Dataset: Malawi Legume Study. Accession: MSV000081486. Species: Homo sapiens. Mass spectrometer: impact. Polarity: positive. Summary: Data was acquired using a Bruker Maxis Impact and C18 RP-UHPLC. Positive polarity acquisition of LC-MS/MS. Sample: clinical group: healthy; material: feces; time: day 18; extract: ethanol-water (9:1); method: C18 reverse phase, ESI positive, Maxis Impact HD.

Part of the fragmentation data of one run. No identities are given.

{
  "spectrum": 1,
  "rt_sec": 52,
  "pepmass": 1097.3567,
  "ms2": [[122.096,3],[197.100,2],[202.053,100],[203.056,4],[204.054,4],[220.062,15],[301.155,3],[381.059,2],[381.114,75],[382.116,8],[383.107,5],[560.175,61],[561.178,17],[562.172,13],[580.161,2],[739.240,14],[740.243,5],[741.233,4]]
}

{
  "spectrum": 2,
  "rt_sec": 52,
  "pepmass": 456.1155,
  "ms2": [[135.938,19],[152.967,16],[153.948,12],[170.976,43],[171.963,14],[173.958,16],[186.947,15],[188.985,45],[250.933,15],[268.943,48],[284.913,30],[351.021,44],[353.017,16],[366.998,22],[415.098,16],[433.100,100],[434.107,15],[435.101,23]]
}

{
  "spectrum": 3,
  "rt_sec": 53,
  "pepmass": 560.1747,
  "ms2": [[83.086,7],[122.095,24],[202.054,100],[203.040,4],[203.057,9],[204.048,9],[220.065,33],[268.945,4],[284.892,3],[347.061,4],[381.048,3],[381.113,36],[382.117,11],[383.120,6],[387.115,3],[389.115,3],[433.105,4],[558.560,3]]
}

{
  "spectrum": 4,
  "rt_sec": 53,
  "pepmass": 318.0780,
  "ms2": [[135.942,8],[154.029,13],[171.958,12],[201.128,8],[254.037,26],[272.048,78],[273.052,20],[277.060,23],[290.059,38],[291.055,9],[293.026,18],[295.063,100],[296.068,17],[301.077,8],[311.036,26],[311.998,11],[312.039,8],[313.076,22]]
}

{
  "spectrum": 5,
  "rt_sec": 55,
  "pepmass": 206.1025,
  "ms2": [[113.965,1],[117.058,3],[118.067,11],[122.017,1],[130.066,3],[131.072,2],[132.083,11],[142.069,2],[143.071,6],[143.991,1],[144.082,8],[146.062,37],[147.066,6],[159.094,10],[170.057,3],[188.073,100],[189.075,7],[190.080,1]]
}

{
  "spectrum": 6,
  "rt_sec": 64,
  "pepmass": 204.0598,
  "ms2": [[77.042,8],[83.052,8],[112.077,7],[118.066,10],[122.088,6],[132.064,6],[142.069,7],[143.079,5],[144.082,19],[145.001,5],[146.034,10],[146.063,23],[159.094,11],[178.020,4],[179.989,7],[188.072,100],[192.020,7],[200.139,6]]
}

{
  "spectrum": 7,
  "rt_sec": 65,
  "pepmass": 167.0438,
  "ms2": [[84.961,100],[85.964,9],[97.966,5],[102.971,20],[120.083,12],[120.989,6],[125.040,8],[125.985,13],[127.009,16],[131.046,7],[133.020,7],[143.999,46],[162.015,11],[163.024,7]]
}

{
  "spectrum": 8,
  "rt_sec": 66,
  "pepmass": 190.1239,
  "ms2": [[116.004,6],[120.082,8],[123.122,12],[136.079,6],[141.996,7],[145.018,19],[146.061,8],[155.083,7],[162.002,10],[167.951,8],[173.056,6],[175.043,6],[176.981,6],[178.118,10],[183.037,7],[183.952,8],[187.120,8],[190.124,100]]
}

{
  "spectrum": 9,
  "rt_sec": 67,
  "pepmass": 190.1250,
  "ms2": [[75.046,12],[84.959,14],[87.102,8],[91.055,7],[116.056,16],[118.948,7],[119.091,13],[125.969,7],[135.080,8],[144.106,8],[145.021,9],[162.801,12],[167.024,10],[167.099,8],[171.994,8],[180.925,9],[184.117,12],[190.123,100]]
}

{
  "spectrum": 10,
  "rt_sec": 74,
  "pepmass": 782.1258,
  "ms2": [[144.080,100],[161.111,88],[258.030,7],[436.003,11],[441.931,8],[490.813,8],[502.335,7],[512.220,7],[518.859,8],[540.004,8],[578.124,9],[622.021,44],[647.698,9],[661.853,13],[667.879,9],[669.552,16],[684.732,8],[688.135,7]]
}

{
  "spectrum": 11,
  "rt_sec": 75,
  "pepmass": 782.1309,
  "ms2": [[144.083,93],[145.088,16],[161.108,100],[162.115,10],[294.038,5],[301.019,6],[435.245,5],[504.978,5],[533.023,6],[541.703,8],[581.832,5],[597.013,6],[598.645,6],[622.040,31],[662.856,6],[677.867,6],[689.563,8],[701.584,7]]
}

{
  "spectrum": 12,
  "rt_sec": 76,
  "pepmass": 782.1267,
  "ms2": [[117.071,4],[144.082,100],[161.078,6],[161.110,54],[162.110,9],[503.336,4],[518.279,5],[521.220,5],[563.981,4],[564.369,5],[590.413,4],[604.962,5],[622.032,25],[629.343,4],[631.288,5],[688.460,5],[690.720,4],[755.771,4]]
}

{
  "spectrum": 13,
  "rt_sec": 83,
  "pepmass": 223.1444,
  "ms2": [[84.081,4],[95.087,5],[142.070,6],[150.033,5],[165.071,13],[169.094,6],[170.964,6],[174.079,4],[182.990,5],[187.060,4],[191.004,6],[198.941,4],[199.998,4],[207.051,5],[213.014,6],[216.969,6],[221.148,4],[223.143,100]]
}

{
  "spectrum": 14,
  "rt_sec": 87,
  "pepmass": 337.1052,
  "ms2": [[136.075,4],[146.062,5],[159.113,4],[166.059,4],[193.041,5],[227.028,5],[245.035,9],[253.999,4],[265.134,4],[275.205,5],[278.996,5],[285.156,5],[294.023,5],[304.910,4],[305.014,4],[309.018,7],[314.665,7],[337.107,100]]
}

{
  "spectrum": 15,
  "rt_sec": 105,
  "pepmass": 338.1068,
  "ms2": [[97.020,55],[146.063,43],[198.009,45],[226.048,68],[228.046,91],[234.985,47],[269.969,43],[283.956,70],[285.049,49],[293.107,55],[310.926,58],[312.959,60],[315.210,45],[318.984,57],[320.213,53],[326.110,55],[331.220,100],[338.103,79]]
}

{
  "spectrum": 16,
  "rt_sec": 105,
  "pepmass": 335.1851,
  "ms2": [[86.098,50],[110.971,52],[144.068,70],[149.100,52],[160.086,46],[167.081,100],[209.136,83],[218.076,74],[231.098,46],[244.146,39],[252.917,48],[255.141,61],[255.181,50],[263.764,44],[290.004,67],[311.971,43],[317.196,61],[335.184,100]]
}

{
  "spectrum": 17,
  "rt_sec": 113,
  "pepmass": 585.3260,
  "ms2": [[143.118,9],[217.121,16],[255.162,5],[272.162,6],[289.155,6],[291.731,5],[296.161,7],[314.170,100],[315.150,6],[315.181,16],[325.188,10],[393.946,5],[410.082,5],[415.217,18],[417.236,5],[466.274,6],[509.028,4],[585.318,56]]
}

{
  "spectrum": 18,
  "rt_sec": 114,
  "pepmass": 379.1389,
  "ms2": [[100.077,9],[158.992,11],[216.086,29],[217.094,11],[218.110,12],[246.099,17],[248.082,9],[250.110,11],[279.141,9],[286.089,12],[287.102,13],[303.203,14],[325.890,9],[331.217,12],[343.097,9],[368.084,10],[374.937,9],[379.138,100]]
}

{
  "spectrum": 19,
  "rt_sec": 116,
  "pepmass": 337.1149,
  "ms2": [[83.028,53],[121.069,63],[167.092,49],[181.982,42],[185.162,46],[210.965,44],[218.872,56],[219.152,44],[229.120,54],[233.094,44],[260.054,60],[264.053,44],[302.141,42],[304.117,61],[313.142,100],[316.980,49],[319.176,56],[331.207,68]]
}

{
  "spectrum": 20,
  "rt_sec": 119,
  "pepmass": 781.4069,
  "ms2": [[169.103,12],[171.113,23],[181.099,13],[187.107,20],[197.130,10],[199.108,15],[350.190,12],[355.201,29],[367.207,15],[427.246,9],[511.007,10],[524.288,13],[535.297,16],[553.290,17],[568.850,11],[595.315,16],[617.121,11],[781.404,100]]
}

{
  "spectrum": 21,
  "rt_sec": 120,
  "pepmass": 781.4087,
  "ms2": [[157.056,5],[171.087,5],[171.115,8],[181.098,9],[187.107,51],[199.108,10],[229.122,11],[355.162,4],[355.199,10],[367.203,11],[409.212,5],[490.919,5],[518.691,6],[553.298,11],[613.433,7],[639.149,6],[684.417,5],[781.410,100]]
}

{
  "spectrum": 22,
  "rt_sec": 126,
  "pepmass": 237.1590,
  "ms2": [[84.082,6],[144.084,7],[147.996,7],[154.085,6],[158.072,10],[165.007,6],[165.899,7],[175.117,8],[177.014,5],[190.079,7],[210.098,7],[212.962,6],[213.926,5],[218.059,7],[219.033,7],[219.068,6],[220.142,6],[237.159,100]]
}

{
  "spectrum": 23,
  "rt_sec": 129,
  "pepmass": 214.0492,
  "ms2": [[86.098,13],[106.071,7],[117.057,9],[120.086,7],[130.067,5],[145.134,14],[149.037,7],[151.936,8],[156.142,7],[162.009,22],[174.973,10],[175.128,7],[181.063,8],[184.009,4],[194.048,5],[202.018,4],[214.051,100]]
}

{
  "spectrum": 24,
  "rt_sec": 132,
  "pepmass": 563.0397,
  "ms2": [[109.047,3],[230.069,3],[250.005,2],[271.034,11],[283.092,3],[292.921,3],[293.015,100],[293.139,3],[293.976,3],[294.021,12],[295.011,4],[311.023,3],[313.022,3],[363.018,5],[394.996,3],[420.075,3],[463.514,3],[560.239,3]]
}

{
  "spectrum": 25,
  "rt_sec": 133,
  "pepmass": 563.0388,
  "ms2": [[156.017,4],[199.960,2],[201.123,2],[271.034,5],[290.023,2],[293.015,100],[294.017,13],[295.017,12],[295.078,2],[296.010,2],[311.024,8],[334.046,2],[344.972,2],[363.012,3],[364.012,2],[391.002,2],[488.987,2],[507.077,2]]
}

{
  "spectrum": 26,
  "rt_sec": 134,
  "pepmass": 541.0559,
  "ms2": [[106.018,3],[108.047,5],[137.064,2],[155.120,3],[156.012,42],[157.015,3],[270.981,3],[271.035,100],[272.033,19],[273.035,7],[274.041,3],[345.000,4],[347.047,3],[377.156,5],[386.997,3],[446.160,3],[466.986,3],[489.021,3]]
}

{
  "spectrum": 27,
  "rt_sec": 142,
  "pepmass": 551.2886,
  "ms2": [[97.031,13],[221.142,14],[247.144,11],[267.067,12],[273.885,13],[371.986,11],[395.121,10],[422.878,10],[452.043,10],[461.785,10],[485.228,9],[486.806,18],[496.323,10],[510.528,10],[524.151,10],[535.572,13],[548.831,11],[551.282,100]]
}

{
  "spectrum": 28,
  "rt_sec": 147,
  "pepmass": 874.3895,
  "ms2": [[204.089,13],[213.124,52],[214.130,12],[270.147,14],[301.124,12],[366.935,11],[371.186,17],[394.170,11],[442.188,11],[473.462,16],[504.208,11],[504.926,11],[539.225,13],[649.979,12],[662.282,15],[671.323,14],[761.773,12],[874.387,100]]
}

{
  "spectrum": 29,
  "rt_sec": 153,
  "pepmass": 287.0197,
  "ms2": [[92.050,13],[108.047,38],[115.076,9],[118.000,9],[121.029,9],[132.016,9],[156.013,100],[169.087,9],[185.135,13],[191.104,13],[219.057,9],[234.048,15],[235.083,9],[250.110,9],[260.932,10],[284.901,11],[285.036,16],[287.015,36]]
}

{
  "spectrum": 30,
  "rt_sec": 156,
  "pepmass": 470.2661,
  "ms2": [[137.062,47],[145.029,15],[147.048,43],[177.056,34],[206.121,29],[229.154,15],[236.131,20],[273.716,13],[277.194,14],[294.222,27],[307.206,15],[324.227,53],[331.076,13],[361.186,13],[403.013,13],[405.169,13],[424.162,14],[470.261,100]]
}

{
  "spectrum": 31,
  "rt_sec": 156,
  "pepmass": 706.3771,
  "ms2": [[169.097,17],[201.100,9],[226.119,17],[267.110,9],[288.970,9],[366.139,9],[370.422,9],[377.985,11],[417.777,9],[458.892,10],[542.995,10],[568.005,11],[593.298,19],[619.101,15],[644.020,17],[645.016,17],[701.356,9],[706.375,100]]
}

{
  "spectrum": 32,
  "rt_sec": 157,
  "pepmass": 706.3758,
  "ms2": [[169.100,14],[183.153,18],[200.128,16],[211.143,15],[243.146,9],[267.131,10],[340.160,10],[382.088,10],[395.932,10],[409.475,10],[541.297,10],[547.626,10],[593.268,20],[619.410,11],[643.969,9],[644.008,11],[645.004,12],[706.372,100]]
}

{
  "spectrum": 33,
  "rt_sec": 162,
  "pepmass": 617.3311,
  "ms2": [[125.991,24],[243.938,25],[245.940,63],[247.939,40],[287.949,49],[289.940,29],[316.165,22],[331.955,28],[332.939,19],[351.965,18],[393.973,37],[413.975,42],[415.975,25],[475.998,28],[477.991,25],[539.965,26],[540.004,100],[558.017,48]]
}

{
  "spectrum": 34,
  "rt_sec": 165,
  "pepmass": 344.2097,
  "ms2": [[95.085,17],[165.087,11],[185.168,11],[204.041,9],[209.033,8],[213.160,15],[231.168,11],[232.006,8],[255.143,9],[265.137,8],[269.941,8],[299.039,7],[319.876,9],[330.222,8],[332.845,8],[333.689,8],[335.724,7],[344.205,100]]
}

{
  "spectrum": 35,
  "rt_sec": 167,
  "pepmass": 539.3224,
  "ms2": [[147.046,44],[171.153,21],[200.107,11],[206.121,17],[220.094,11],[228.105,11],[280.119,13],[344.186,13],[393.289,18],[420.458,13],[423.996,13],[439.258,13],[472.681,12],[472.779,12],[504.279,11],[518.214,12],[537.248,13],[539.324,100]]
}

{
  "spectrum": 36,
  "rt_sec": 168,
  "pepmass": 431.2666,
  "ms2": [[168.096,3],[187.109,3],[189.154,5],[193.099,4],[221.128,5],[266.184,3],[306.183,3],[307.188,20],[309.190,4],[323.258,3],[373.177,4],[384.260,3],[396.255,4],[397.182,3],[411.013,3],[419.327,4],[429.249,11],[431.267,100]]
}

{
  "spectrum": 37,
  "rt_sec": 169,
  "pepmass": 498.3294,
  "ms2": [[86.098,5],[94.080,4],[157.133,8],[177.056,18],[182.083,4],[215.142,100],[216.144,16],[279.172,4],[284.199,11],[314.212,5],[324.223,4],[362.067,4],[419.175,4],[460.254,4],[468.263,4],[473.751,4],[478.098,5],[498.333,14]]
}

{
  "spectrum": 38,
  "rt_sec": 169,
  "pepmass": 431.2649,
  "ms2": [[85.027,15],[110.068,19],[123.048,11],[221.130,16],[233.042,12],[236.122,18],[249.076,14],[250.155,14],[253.160,24],[263.076,12],[293.963,14],[306.191,16],[307.154,12],[307.194,41],[307.734,12],[412.709,15],[429.250,24],[431.267,100]]
}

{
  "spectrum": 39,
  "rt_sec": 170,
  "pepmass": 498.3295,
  "ms2": [[86.098,5],[116.074,6],[145.031,6],[157.137,8],[185.130,14],[215.094,7],[215.141,100],[216.144,24],[229.160,6],[284.199,11],[311.203,4],[314.207,11],[316.219,5],[323.095,4],[381.989,5],[430.061,5],[442.693,5],[498.328,14]]
}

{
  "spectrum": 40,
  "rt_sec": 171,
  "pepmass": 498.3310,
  "ms2": [[91.054,6],[130.066,8],[139.030,7],[140.068,10],[157.137,9],[197.132,7],[215.141,100],[216.150,17],[229.155,13],[243.074,8],[278.117,7],[301.139,12],[308.101,6],[339.012,6],[339.221,7],[361.114,9],[488.962,7],[495.269,7]]
}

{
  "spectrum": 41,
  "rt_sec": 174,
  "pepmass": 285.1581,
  "ms2": [[93.072,4],[95.087,6],[112.087,5],[120.083,11],[170.981,4],[174.085,5],[189.015,6],[200.114,6],[210.024,5],[226.038,4],[227.110,5],[233.028,5],[233.213,4],[243.053,5],[260.959,6],[267.057,7],[276.989,4],[285.159,100]]
}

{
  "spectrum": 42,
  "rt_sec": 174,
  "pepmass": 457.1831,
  "ms2": [[115.088,5],[136.079,8],[145.078,4],[163.058,5],[164.074,14],[203.081,4],[228.078,5],[272.082,8],[273.095,5],[305.113,4],[314.096,10],[315.090,4],[332.101,100],[333.101,18],[334.106,7],[347.685,5],[455.238,4],[457.181,11]]
}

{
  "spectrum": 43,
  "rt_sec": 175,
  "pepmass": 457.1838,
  "ms2": [[76.022,8],[101.074,6],[109.100,6],[136.080,7],[148.013,5],[164.075,11],[186.070,7],[200.086,9],[207.117,7],[228.075,7],[308.069,5],[314.090,23],[321.126,6],[323.324,6],[332.069,8],[332.101,100],[333.103,26],[455.224,6]]
}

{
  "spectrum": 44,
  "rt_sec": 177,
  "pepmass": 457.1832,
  "ms2": [[136.078,6],[164.077,8],[210.099,3],[228.080,11],[263.077,4],[271.091,4],[292.207,3],[314.089,7],[332.049,5],[332.098,100],[333.102,22],[334.109,4],[366.198,3],[372.962,5],[392.888,3],[401.661,4],[402.051,3],[457.186,8]]
}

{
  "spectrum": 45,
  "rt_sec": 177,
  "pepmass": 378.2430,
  "ms2": [[86.098,29],[120.081,33],[166.090,11],[185.167,100],[205.105,12],[213.163,55],[214.169,14],[220.991,14],[279.171,20],[301.162,13],[305.144,16],[313.118,10],[322.234,11],[324.113,11],[325.128,10],[337.203,10],[349.200,10],[375.944,10]]
}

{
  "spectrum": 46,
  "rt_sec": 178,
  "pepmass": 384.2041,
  "ms2": [[120.082,8],[187.087,6],[191.120,7],[201.114,7],[217.088,8],[220.136,9],[237.162,30],[238.162,8],[245.112,7],[259.126,11],[260.128,100],[261.130,19],[263.070,8],[270.155,7],[303.180,11],[331.214,10],[382.194,7],[384.205,89]]
}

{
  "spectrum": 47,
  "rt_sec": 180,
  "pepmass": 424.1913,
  "ms2": [[96.087,11],[122.056,9],[124.075,12],[138.092,18],[180.105,100],[181.110,27],[202.042,11],[210.068,11],[300.112,9],[302.167,11],[303.115,13],[303.173,87],[304.171,19],[326.092,10],[339.226,15],[371.053,12],[394.899,11],[405.974,14]]
}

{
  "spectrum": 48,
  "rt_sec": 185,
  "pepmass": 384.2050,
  "ms2": [[102.070,6],[117.081,6],[162.064,9],[173.132,7],[183.106,6],[187.098,8],[201.113,15],[213.984,9],[251.121,7],[260.129,100],[261.137,19],[262.013,7],[262.138,7],[286.131,7],[299.207,6],[357.059,7],[359.704,7],[384.203,41]]
}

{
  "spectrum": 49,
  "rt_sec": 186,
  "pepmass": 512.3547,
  "ms2": [[86.097,15],[157.132,7],[169.133,4],[185.133,13],[211.154,5],[213.983,5],[215.071,4],[215.140,100],[216.147,10],[255.147,5],[298.210,7],[327.960,5],[328.231,7],[368.436,4],[380.940,5],[479.074,5],[489.185,4],[512.349,14]]
}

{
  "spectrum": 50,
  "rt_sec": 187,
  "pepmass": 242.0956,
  "ms2": [[137.062,18],[138.062,5],[152.063,6],[160.993,7],[169.020,7],[171.114,5],[174.047,7],[179.003,14],[183.044,6],[192.080,6],[193.006,10],[215.026,8],[219.020,7],[221.089,6],[229.092,8],[232.963,6],[238.012,13],[242.096,100]]
}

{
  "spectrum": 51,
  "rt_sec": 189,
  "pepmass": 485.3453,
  "ms2": [[84.044,42],[86.096,76],[175.089,42],[179.151,44],[182.117,42],[195.122,100],[197.080,58],[270.099,42],[271.210,42],[305.001,44],[316.241,46],[332.861,49],[395.279,40],[415.204,50],[423.094,67],[431.321,43],[435.654,47],[438.299,46]]
}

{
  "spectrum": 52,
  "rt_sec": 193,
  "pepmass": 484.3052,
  "ms2": [[110.074,9],[161.097,7],[176.031,5],[180.105,9],[228.177,6],[263.175,6],[282.934,6],[299.078,5],[329.203,7],[330.028,9],[337.086,6],[362.213,7],[402.710,7],[428.283,6],[437.084,7],[438.290,10],[467.304,7],[484.305,100]]
}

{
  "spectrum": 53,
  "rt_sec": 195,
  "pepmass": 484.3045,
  "ms2": [[110.070,7],[156.077,6],[217.115,4],[301.157,5],[339.996,4],[343.993,4],[394.984,6],[415.053,4],[438.291,14],[440.315,6],[454.375,5],[461.920,5],[464.011,4],[466.139,5],[466.291,8],[481.226,4],[482.755,4],[484.302,100]]
}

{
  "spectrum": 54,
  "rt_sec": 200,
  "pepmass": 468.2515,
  "ms2": [[186.148,7],[211.128,8],[212.136,19],[224.132,7],[225.143,6],[270.135,14],[271.140,12],[277.223,7],[285.163,42],[286.163,8],[343.167,23],[344.174,99],[345.177,15],[416.089,6],[465.202,7],[466.214,14],[466.295,8],[468.248,100]]
}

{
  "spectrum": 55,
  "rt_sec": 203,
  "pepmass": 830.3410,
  "ms2": [[120.080,6],[140.029,6],[180.103,100],[181.110,11],[303.172,84],[304.174,13],[385.091,6],[391.271,5],[403.085,4],[403.106,4],[528.175,27],[529.178,7],[530.178,5],[536.298,6],[696.162,5],[708.768,5],[761.508,5],[830.348,20]]
}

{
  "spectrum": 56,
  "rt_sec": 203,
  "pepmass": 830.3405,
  "ms2": [[161.101,7],[180.104,100],[237.033,6],[303.172,85],[304.177,8],[305.173,8],[403.103,11],[528.184,44],[529.181,12],[547.116,9],[577.246,9],[612.463,7],[625.344,7],[629.646,7],[668.219,10],[741.527,6],[798.371,7],[830.342,60]]
}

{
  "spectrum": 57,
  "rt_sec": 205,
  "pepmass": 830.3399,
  "ms2": [[169.214,5],[180.103,100],[181.100,5],[192.024,4],[207.102,4],[303.172,44],[304.173,17],[315.700,5],[403.097,8],[404.091,4],[456.076,5],[528.177,17],[530.193,5],[589.596,4],[591.060,4],[600.136,4],[624.292,5],[830.331,15]]
}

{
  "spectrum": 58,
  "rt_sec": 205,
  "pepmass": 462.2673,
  "ms2": [[87.098,8],[120.078,13],[126.025,18],[147.118,12],[157.102,10],[161.142,8],[173.125,8],[185.134,10],[199.143,10],[227.158,8],[234.961,8],[269.187,10],[288.132,9],[337.258,20],[366.866,8],[379.310,9],[397.188,9],[462.266,100]]
}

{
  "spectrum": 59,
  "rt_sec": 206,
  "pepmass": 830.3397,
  "ms2": [[124.079,14],[166.087,19],[171.110,14],[180.103,100],[181.114,12],[303.169,41],[305.184,12],[415.728,16],[476.313,12],[479.508,12],[528.182,28],[602.213,12],[660.359,14],[682.724,13],[729.367,12],[748.782,13],[764.406,13],[830.343,50]]
}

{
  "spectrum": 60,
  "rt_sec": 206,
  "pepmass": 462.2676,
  "ms2": [[107.084,11],[125.075,13],[145.102,21],[159.117,23],[161.133,11],[173.135,11],[186.130,10],[199.154,27],[214.176,11],[257.079,11],[268.033,10],[273.107,11],[337.255,47],[354.173,11],[361.132,13],[382.220,17],[413.438,10],[462.271,100]]
}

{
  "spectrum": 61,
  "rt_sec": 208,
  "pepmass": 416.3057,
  "ms2": [[120.087,12],[129.107,8],[135.973,7],[146.118,7],[166.072,10],[180.107,8],[233.114,8],[235.119,21],[249.140,16],[274.088,8],[279.113,10],[286.134,10],[294.136,100],[295.129,10],[363.073,7],[380.665,7],[391.484,8],[413.706,8]]
}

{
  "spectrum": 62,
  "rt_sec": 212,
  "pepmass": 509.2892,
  "ms2": [[145.069,13],[180.103,14],[187.146,19],[211.118,13],[213.190,11],[241.180,10],[248.092,12],[258.131,12],[263.062,11],[299.137,12],[353.202,12],[369.245,11],[420.781,11],[491.282,11],[491.716,11],[507.306,11],[507.416,16],[509.284,100]]
}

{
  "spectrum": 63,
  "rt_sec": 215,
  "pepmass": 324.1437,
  "ms2": [[81.047,8],[124.076,22],[125.084,22],[126.093,12],[137.109,9],[158.064,9],[182.086,14],[191.080,8],[213.032,11],[249.167,10],[255.053,8],[261.129,11],[281.123,10],[284.083,9],[306.150,9],[311.811,11],[315.141,14],[324.144,100]]
}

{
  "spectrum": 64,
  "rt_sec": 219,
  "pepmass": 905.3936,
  "ms2": [[187.154,7],[303.178,11],[344.171,7],[402.128,6],[413.215,7],[430.258,8],[442.047,8],[445.294,6],[455.156,7],[545.265,6],[591.303,7],[605.085,7],[605.665,6],[629.276,7],[716.109,7],[721.078,7],[855.535,8],[905.389,100]]
}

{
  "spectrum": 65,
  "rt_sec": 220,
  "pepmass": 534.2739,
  "ms2": [[301.113,3],[303.183,5],[393.216,10],[411.226,25],[412.227,10],[429.235,31],[430.230,11],[447.242,28],[448.250,12],[465.254,14],[466.261,6],[483.263,16],[484.267,3],[485.262,3],[511.257,100],[512.254,24],[517.328,5],[530.269,5]]
}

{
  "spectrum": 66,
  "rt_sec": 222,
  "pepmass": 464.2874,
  "ms2": [[111.085,49],[126.021,87],[133.104,55],[159.119,75],[161.136,97],[173.092,60],[175.151,82],[201.164,47],[208.054,46],[213.164,53],[253.207,82],[301.255,72],[339.270,100],[344.166,53],[357.980,54],[377.110,49],[382.209,54],[392.656,46]]
}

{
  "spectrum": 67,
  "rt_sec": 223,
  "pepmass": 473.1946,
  "ms2": [[148.028,6],[164.161,6],[166.091,6],[180.046,8],[209.087,6],[219.066,5],[290.042,6],[299.141,7],[312.242,5],[321.140,5],[329.106,5],[345.148,25],[347.106,100],[348.115,29],[349.088,13],[401.108,5],[427.763,5],[471.225,6]]
}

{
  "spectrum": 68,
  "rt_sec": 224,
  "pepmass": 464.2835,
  "ms2": [[126.023,26],[173.134,17],[175.150,16],[180.103,16],[185.135,22],[201.165,29],[203.146,18],[208.065,25],[215.177,17],[241.194,18],[301.154,15],[337.255,27],[338.130,18],[339.266,32],[371.086,15],[412.291,35],[445.300,18],[464.284,100]]
}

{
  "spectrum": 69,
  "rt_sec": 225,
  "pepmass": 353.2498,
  "ms2": [[79.058,7],[81.072,7],[99.045,6],[124.078,5],[142.080,6],[143.088,9],[147.117,9],[157.105,9],[167.106,4],[169.102,7],[171.112,6],[183.118,7],[197.083,6],[197.130,6],[295.114,4],[307.245,6],[316.834,5],[353.249,100]]
}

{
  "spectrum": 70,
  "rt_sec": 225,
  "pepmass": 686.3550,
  "ms2": [[84.085,10],[270.879,7],[297.135,7],[302.134,7],[308.085,6],[346.130,8],[420.202,10],[438.014,8],[438.206,100],[439.198,22],[440.209,9],[483.092,8],[561.265,7],[562.283,12],[563.292,8],[570.830,7],[635.250,9],[686.354,41]]
}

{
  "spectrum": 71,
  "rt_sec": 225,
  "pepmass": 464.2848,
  "ms2": [[126.023,53],[159.119,27],[177.128,20],[185.128,14],[189.128,17],[203.180,14],[204.177,12],[208.065,18],[248.097,15],[263.085,18],[320.086,22],[337.259,34],[402.199,15],[412.276,14],[422.294,16],[430.293,22],[462.267,17],[464.286,100]]
}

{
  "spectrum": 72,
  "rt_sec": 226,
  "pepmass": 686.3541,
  "ms2": [[157.136,11],[289.148,15],[339.161,10],[402.171,10],[427.161,10],[437.204,10],[438.206,61],[439.206,19],[474.352,10],[486.317,10],[530.930,11],[559.241,14],[561.268,11],[577.781,10],[596.493,10],[617.660,12],[660.312,10],[686.360,100]]
}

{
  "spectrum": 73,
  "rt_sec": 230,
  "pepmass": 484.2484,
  "ms2": [[88.039,9],[126.023,8],[146.060,8],[173.104,10],[185.109,9],[199.150,9],[211.127,11],[246.102,9],[258.137,9],[271.149,10],[294.221,8],[303.182,9],[355.261,9],[359.119,9],[359.164,100],[360.166,24],[413.306,8],[461.227,10]]
}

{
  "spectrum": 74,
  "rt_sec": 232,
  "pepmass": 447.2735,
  "ms2": [[107.087,8],[110.070,8],[133.106,8],[165.094,11],[196.116,7],[234.150,8],[239.173,7],[291.196,48],[292.204,9],[304.172,7],[309.207,9],[337.254,7],[355.275,9],[362.106,7],[407.287,7],[418.260,7],[443.998,7],[447.270,100]]
}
